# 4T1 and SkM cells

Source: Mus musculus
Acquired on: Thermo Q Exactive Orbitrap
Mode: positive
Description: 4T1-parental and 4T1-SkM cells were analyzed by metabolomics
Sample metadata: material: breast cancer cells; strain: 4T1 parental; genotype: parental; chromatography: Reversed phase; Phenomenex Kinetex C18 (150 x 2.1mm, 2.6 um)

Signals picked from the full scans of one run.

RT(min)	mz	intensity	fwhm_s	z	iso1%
1.70	378.717	3.8e4	3	-	-
1.70	165.114	2.8e4	1	-	-
1.71	112.519	2.2e5	3	-	-
1.71	778.385	2.1e5	1	-	-
1.71	142.087	9.7e4	2	-	-
1.71	326.207	9.7e4	2	-	-
1.71	349.270	7.0e4	2	-	-
1.71	365.265	2.9e4	2	-	-
1.71	239.149	4.2e5	1	-	-
1.71	229.155	3.5e5	1	-	-
1.71	136.112	6.2e4	7	-	-
1.71	135.970	4.7e4	9	-	-
1.72	261.144	4.2e5	1	-	-
1.72	275.196	3.8e5	2	-	-
1.72	150.128	2.5e5	4	-	-
1.72	363.249	1.6e5	2	-	-
1.72	267.134	1.5e5	1	-	-
1.72	108.518	9.7e4	11	-	-
1.72	144.081	7.4e4	3	-	-
1.72	379.244	4.6e4	2	-	-
1.72	144.138	3.9e4	5	-	-
1.72	231.170	3.6e5	2	-	-
1.72	174.149	2.6e5	1	-	-
1.72	300.201	2.4e5	1	-	-
1.72	407.275	7.7e4	2	-	-
1.72	130.065	5.9e4	3	-	-
1.72	118.065	5.8e4	2	-	-
1.73	779.519	4.1e5	1	-	-
1.73	779.610	3.9e5	1	-	-
1.73	857.472	3.8e5	1	-	-
1.73	857.369	3.8e5	1	-	-
1.73	845.866	3.5e5	1	-	-
1.73	344.228	3.2e5	1	-	-
1.73	857.269	3.1e5	1	-	-
1.73	857.670	2.7e5	1	-	-
1.73	659.825	2.6e5	2	-	-
1.73	952.523	2.4e5	2	-	-
1.73	939.738	2.3e5	1	-	-
1.73	333.238	2.1e5	2	-	-
1.73	659.671	2.0e5	1	-	-
1.73	140.996	1.9e5	11	-	-
1.73	289.212	1.6e5	1	-	-
1.73	650.743	1.5e5	2	-	-
1.73	295.165	9.9e4	2	-	-
1.73	349.233	6.7e4	3	-	-
1.74	769.425	4.3e5	1	-	-
1.74	306.227	4.2e5	1	-	-
1.74	846.166	4.1e5	1	-	-
1.74	714.726	3.7e5	1	-	-
1.74	714.559	3.5e5	1	3	66
1.74	651.206	3.4e5	1	-	-
1.74	939.852	3.3e5	1	-	-
1.74	714.809	3.3e5	2	-	-
1.74	846.267	3.2e5	1	-	-
1.74	659.747	3.0e5	1	-	-
1.74	779.427	3.0e5	1	-	-
1.74	769.516	2.7e5	2	-	-
1.74	112.519	2.7e5	2	-	-
1.74	939.962	2.6e5	2	-	-
1.74	857.569	2.6e5	1	-	-
1.74	714.977	2.4e5	1	-	-
1.74	705.556	2.4e5	1	-	-
1.74	111.541	2.2e5	8	-	-
1.74	952.634	2.2e5	1	-	-
1.74	659.902	2.1e5	1	-	-
1.74	779.792	1.9e5	1	-	-
1.74	704.889	1.8e5	2	-	-
1.74	845.766	1.7e5	1	-	-
1.74	125.530	1.6e5	6	-	-
1.74	769.606	1.6e5	1	-	-
1.74	660.057	1.4e5	2	-	-
1.74	377.264	1.3e5	2	-	-
1.74	845.665	1.1e5	1	-	-
1.74	167.107	1.0e5	3	-	-
1.74	89.060	1.0e5	58	-	-
1.74	229.137	8.0e4	2	-	-
1.74	142.991	7.8e4	11	-	-
1.74	113.036	7.0e4	9	-	-
1.74	100.014	4.6e4	10	-	-
1.74	202.180	4.3e5	1	-	-
1.74	174.113	3.0e5	1	-	-
1.74	388.254	2.8e5	1	-	-
1.74	432.280	2.7e5	1	-	-
1.74	156.102	2.2e5	1	-	-
1.74	135.102	1.6e5	2	-	-
1.74	128.107	1.4e5	2	-	-
1.74	158.097	1.3e5	2	-	-
1.74	225.109	6.7e4	2	-	-
1.74	100.050	4.7e4	67	-	-
1.75	290.232	3.0e5	1	-	-
1.75	476.306	2.3e5	1	-	-
1.75	289.175	2.0e5	1	-	-
1.75	333.202	1.8e5	2	-	-
1.75	232.191	1.7e5	1	-	-
1.75	144.066	1.2e5	4	-	-
1.75	139.075	1.1e5	2	-	-
1.75	303.227	1.1e5	2	-	-
1.75	99.080	5.4e4	4	-	-
1.75	196.993	5.2e4	7	-	-
1.75	126.972	1.9e5	9	-	-
1.75	150.996	1.4e5	6	-	-
1.75	112.967	1.2e5	12	-	-
1.75	276.217	1.2e5	3	-	-
1.75	119.014	1.1e5	5	-	-
1.75	347.254	1.1e5	3	-	-
1.75	100.011	7.8e4	14	-	-
1.75	125.964	7.0e4	7	-	-
1.75	377.228	5.5e4	3	-	-
1.75	119.957	4.5e4	7	-	-
1.76	276.180	4.4e5	2	-	-
1.76	110.522	3.0e5	5	-	-
1.76	279.170	2.8e5	1	-	-
1.76	116.524	1.7e5	5	-	-
1.76	195.088	1.1e5	74	-	-
1.76	193.504	7.2e4	4	-	-
1.76	179.991	5.5e4	3	-	-
1.76	94.065	5.5e4	8	-	-
1.76	154.967	5.2e4	7	-	-
1.76	230.139	5.0e4	4	-	-
1.76	94.045	4.1e5	9	-	-
1.76	303.191	2.7e5	2	-	-
1.76	102.533	1.8e5	11	-	-
1.76	325.173	1.4e5	1	-	-
1.76	98.961	1.1e5	11	-	-
1.76	342.189	7.0e4	1	-	-
1.76	85.066	5.8e4	3	-	-
1.77	98.014	2.8e5	11	-	-
1.77	347.217	2.7e5	2	-	-
1.77	159.084	1.8e5	4	-	-
1.77	320.207	1.7e5	3	-	-
1.77	158.118	1.7e5	2	-	-
1.77	361.269	1.6e5	1	-	-
1.77	317.243	1.4e5	1	-	-
1.77	155.994	1.3e5	5	-	-
1.77	962.890	1.0e5	1	-	-
1.77	184.485	9.5e4	7	-	-
1.77	238.201	9.4e4	1	-	-
1.77	141.091	8.5e4	70	-	-
1.77	888.899	7.7e4	2	-	-
1.77	165.983	7.3e4	7	-	-
1.77	122.096	7.0e4	15	-	-
1.77	273.180	6.7e4	1	-	-
1.77	140.951	6.7e4	5	-	-
1.77	125.972	5.5e4	9	-	-
1.77	143.034	5.1e4	66	-	-
1.77	213.112	4.6e4	2	-	-
1.77	96.044	3.6e4	2	-	-
1.77	124.112	4.4e5	1	-	-
1.77	178.991	3.8e5	6	-	-
1.77	125.096	2.6e5	2	-	-
1.77	181.988	2.4e5	10	-	-
1.77	166.991	2.3e5	6	-	-
1.77	153.091	2.1e5	2	-	-
1.77	215.125	2.1e5	2	-	-
1.77	157.989	1.8e5	6	-	-
1.77	143.981	1.6e5	10	-	-
1.77	369.199	1.3e5	1	-	-
1.77	167.034	1.3e5	2	-	-
1.77	304.223	1.3e5	1	-	-
1.77	183.102	1.1e5	5	-	-
1.77	188.979	8.2e4	12	-	-
1.77	159.986	8.0e4	6	-	-
1.77	190.050	8.0e4	2	-	-
1.77	304.212	7.5e4	2	-	-
1.77	69.994	7.0e4	5	-	-
1.77	118.028	6.7e4	3	-	-
1.77	164.067	6.3e4	5	-	-
1.77	91.006	4.7e4	2	-	-
1.78	118.032	1.0e5	6	-	-
1.78	132.048	6.4e4	70	-	-
1.78	236.957	6.0e4	9	-	-
1.78	94.546	6.0e4	9	-	-
1.78	211.131	4.4e4	3	-	-
1.79	130.522	4.2e5	4	-	-
1.79	208.039	4.1e5	6	-	-
1.79	215.983	4.0e5	4	-	-
1.79	123.049	4.0e5	7	-	-
1.79	110.522	3.7e5	2	-	-
1.79	89.507	3.2e5	7	-	-
1.79	174.957	3.0e5	5	-	-
1.79	287.232	2.8e5	1	-	-
1.79	160.984	2.6e5	6	-	-
1.79	117.959	2.5e5	10	-	-
1.79	228.007	1.8e5	4	-	-
1.79	152.995	1.7e5	7	-	-
1.79	176.143	1.5e5	3	-	-
1.79	260.222	1.5e5	2	-	-
1.79	89.008	1.4e5	8	-	-
1.79	133.033	1.4e5	3	-	-
1.79	123.040	1.3e5	55	-	-
1.79	123.080	1.2e5	8	-	-
1.79	143.011	1.1e5	6	-	-
1.79	363.237	1.1e5	3	-	-
1.79	202.509	1.1e5	6	-	-
1.79	125.060	1.0e5	5	-	-
1.79	185.983	1.0e5	13	-	-
1.79	124.956	9.4e4	5	-	-
1.79	192.022	9.0e4	6	-	-
1.79	219.976	8.4e4	4	-	-
1.79	214.012	8.0e4	4	-	-
